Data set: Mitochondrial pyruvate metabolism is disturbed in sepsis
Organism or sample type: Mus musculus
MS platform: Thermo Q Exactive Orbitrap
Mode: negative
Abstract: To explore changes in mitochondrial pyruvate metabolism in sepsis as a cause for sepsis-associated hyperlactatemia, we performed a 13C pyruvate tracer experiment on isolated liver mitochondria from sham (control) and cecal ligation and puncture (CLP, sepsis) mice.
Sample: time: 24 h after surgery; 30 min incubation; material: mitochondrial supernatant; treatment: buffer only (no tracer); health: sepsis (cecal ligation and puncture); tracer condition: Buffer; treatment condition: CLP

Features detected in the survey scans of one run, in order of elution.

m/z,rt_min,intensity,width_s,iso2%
252.087,23.76,6.4e5,15,-
355.222,23.76,4.3e5,26,-
284.113,23.77,4.4e5,23,-
357.274,23.77,3.4e5,62,-
207.150,23.78,2.9e6,28,-
411.321,23.78,1.2e6,19,-
385.305,23.79,3.0e5,33,-
399.321,23.80,4.5e6,31,-
322.164,23.80,3.8e5,35,-
209.067,23.82,3.7e6,136,-
220.097,23.82,2.2e6,14,-
129.092,23.82,1.6e6,24,-
168.139,23.82,1.1e6,28,-
99.009,23.82,9.4e5,5,-
219.102,23.82,3.0e5,15,-
211.097,23.82,2.9e5,27,-
224.165,23.83,1.4e6,36,-
208.153,23.83,3.8e5,30,-
339.300,23.84,1.2e6,29,-
287.196,23.84,8.7e5,22,-
467.312,23.84,5.5e5,14,-
375.277,23.84,5.3e5,28,-
341.242,23.84,3.7e5,112,-
270.134,23.85,6.5e6,19,-
301.256,23.85,4.2e6,16,-
253.155,23.85,3.2e6,27,-
142.095,23.85,9.0e5,20,-
276.136,23.85,5.2e5,16,-
510.328,23.85,3.0e5,13,-
99.009,23.87,8.2e5,3,-
206.155,23.87,3.8e5,26,-
141.092,23.88,1.0e7,28,-
274.129,23.88,1.3e6,28,-
359.253,23.88,4.0e5,49,-
213.113,23.89,7.6e6,13,-
285.253,23.89,6.5e5,21,-
327.227,23.89,3.6e5,34,-
123.081,23.90,1.4e6,17,-
343.222,23.90,3.8e5,26,-
260.149,23.91,5.8e6,14,-
223.082,23.91,1.1e6,259,-
169.123,23.91,1.0e6,20,-
299.232,23.91,6.9e5,28,-
300.180,23.92,9.2e6,17,-
242.175,23.92,8.5e6,19,-
313.212,23.92,3.0e6,20,-
270.087,23.92,1.5e6,134,-
210.066,23.93,4.3e5,77,-
222.149,23.94,2.8e6,26,-
242.132,23.94,1.9e6,3,-
327.263,23.94,1.1e6,24,-
243.170,23.94,3.3e5,45,-
269.194,23.95,3.4e5,28,-
280.154,23.96,6.0e5,63,-
582.449,23.96,6.0e5,13,-
241.155,23.96,4.5e5,74,-
483.307,23.97,1.8e6,11,-
225.113,23.97,5.4e5,40,-
487.302,23.97,3.5e5,18,-
196.134,23.98,5.7e6,18,-
224.092,23.98,2.4e6,15,-
192.139,23.98,9.6e5,37,-
239.148,23.98,5.7e5,76,-
571.324,23.98,2.9e5,13,-
242.132,23.99,2.7e6,5,-
343.066,23.99,5.0e5,18,-
515.297,23.99,3.1e5,13,-
356.261,24.00,3.1e5,18,-
483.270,24.01,6.6e5,11,-
338.126,24.01,5.0e5,16,-
152.144,24.01,4.8e5,15,-
160.893,24.01,3.2e5,72,-
324.141,24.02,1.7e6,15,-
243.136,24.02,1.5e6,16,-
596.428,24.02,4.1e5,19,-
330.154,24.02,3.3e5,21,-
342.063,24.03,5.1e6,17,-
452.213,24.03,3.5e6,17,-
471.307,24.03,8.2e5,22,-
253.191,24.03,6.8e5,17,-
558.349,24.03,3.2e5,9,-
272.149,24.04,1.6e6,19,-
507.268,24.04,7.4e5,12,-
525.318,24.04,4.4e5,19,-
366.261,24.04,3.3e5,11,-
242.147,24.05,2.4e6,3,-
305.134,24.05,7.8e5,17,-
242.150,24.05,7.1e5,10,-
247.154,24.05,4.5e5,16,-
242.133,24.06,3.3e6,13,-
140.108,24.06,1.6e6,17,-
557.345,24.06,9.4e5,15,-
264.123,24.06,6.5e5,12,-
167.071,24.06,3.6e5,36,-
327.116,24.06,3.4e5,13,-
316.138,24.06,3.4e5,117,-
225.095,24.06,3.0e5,13,-
283.263,24.06,2.9e5,25,-
537.318,24.07,1.5e6,12,-
97.066,24.07,4.7e5,18,-
466.229,24.07,3.0e5,6,-
242.145,24.08,2.6e6,10,108
274.201,24.08,2.2e6,17,-
198.150,24.08,2.2e6,21,-
223.145,24.08,2.0e6,14,-
355.258,24.08,1.5e6,17,-
99.009,24.08,9.9e5,124,-
271.084,24.09,9.3e5,133,-
199.108,24.09,3.2e5,14,-
270.206,24.10,1.8e6,15,-
380.246,24.10,3.6e5,13,-
114.092,24.11,1.5e6,24,-
354.190,24.11,1.2e6,18,-
513.354,24.11,1.2e6,11,-
283.173,24.11,4.7e5,38,-
211.063,24.11,2.9e5,10,-
422.202,24.11,2.9e5,19,-
275.204,24.13,3.8e5,17,-
343.063,24.13,3.8e5,15,-
370.185,24.13,3.6e5,59,-
251.131,24.14,6.0e5,15,-
330.146,24.14,4.2e5,14,-
413.301,24.14,4.0e5,28,-
494.332,24.14,3.1e5,22,-
330.227,24.15,1.8e6,16,-
527.333,24.15,7.5e5,17,-
286.265,24.15,5.7e5,15,-
524.333,24.15,3.2e5,6,-
73.029,24.17,6.6e6,3,-
324.191,24.17,6.3e5,17,-
271.210,24.17,2.9e5,10,-
331.230,24.17,3.6e5,14,-
281.186,24.19,1.3e6,32,-
295.237,24.19,3.0e5,19,-
411.285,24.19,2.9e5,18,-
226.150,24.20,8.4e5,3,-
167.091,24.20,3.3e5,13,-
242.146,24.22,1.2e6,6,-
326.159,24.22,9.0e5,42,-
271.173,24.22,6.0e5,31,-
522.326,24.22,5.6e5,17,-
344.169,24.22,4.5e5,135,-
469.328,24.23,1.1e6,37,-
541.349,24.23,1.1e6,37,-
498.362,24.23,3.1e5,10,-
297.180,24.24,1.9e6,18,-
303.199,24.24,3.3e5,9,-
521.323,24.25,1.7e6,15,-
465.296,24.25,3.6e5,23,-
100.926,24.25,3.4e5,605,-
439.280,24.25,3.2e5,23,-
241.127,24.25,3.0e5,11,-
174.019,24.25,2.9e5,19,-
436.218,24.26,8.3e6,14,-
270.170,24.26,3.9e6,34,-
455.311,24.26,1.3e6,24,-
491.273,24.26,1.3e6,11,-
199.134,24.26,1.1e6,21,-
497.359,24.26,1.0e6,13,-
653.494,24.26,5.1e5,17,-
468.315,24.26,5.1e5,11,-
509.323,24.26,5.1e5,26,-
484.302,24.26,4.0e5,18,-
470.331,24.26,4.0e5,23,-
467.275,24.26,3.9e5,15,-
429.259,24.26,3.6e5,20,-
388.196,24.27,4.6e5,25,-
586.334,24.27,3.3e5,9,-
513.318,24.27,3.1e5,38,-
262.120,24.28,1.4e6,18,-
508.339,24.28,9.1e5,22,-
438.215,24.28,6.1e5,13,-
450.234,24.28,4.8e5,25,-
289.139,24.28,4.6e5,22,-
372.033,24.28,3.8e5,13,-
117.925,24.28,3.1e5,25,-
467.312,24.29,1.5e6,15,-
580.433,24.29,6.1e5,15,-
298.184,24.29,3.4e5,11,-
240.870,24.29,3.1e5,8,-
437.222,24.30,1.3e6,6,-
264.118,24.30,5.0e5,21,-
481.291,24.30,4.5e5,38,-
522.354,24.30,3.6e5,26,-
501.281,24.30,3.2e5,35,-
226.138,24.31,5.7e6,7,-
308.146,24.31,4.7e6,23,-
128.108,24.31,4.6e6,6,-
227.142,24.31,3.5e6,11,23
182.155,24.31,2.8e6,18,-
476.282,24.31,2.8e6,14,-
226.135,24.31,1.9e6,5,23
523.339,24.31,1.4e6,37,-
226.155,24.31,1.2e6,14,-
226.131,24.31,8.7e5,9,-
526.358,24.31,7.3e5,32,-
456.305,24.31,6.3e5,13,-
453.279,24.31,6.0e5,7,-
555.329,24.31,4.8e5,47,-
380.076,24.31,4.2e5,16,-
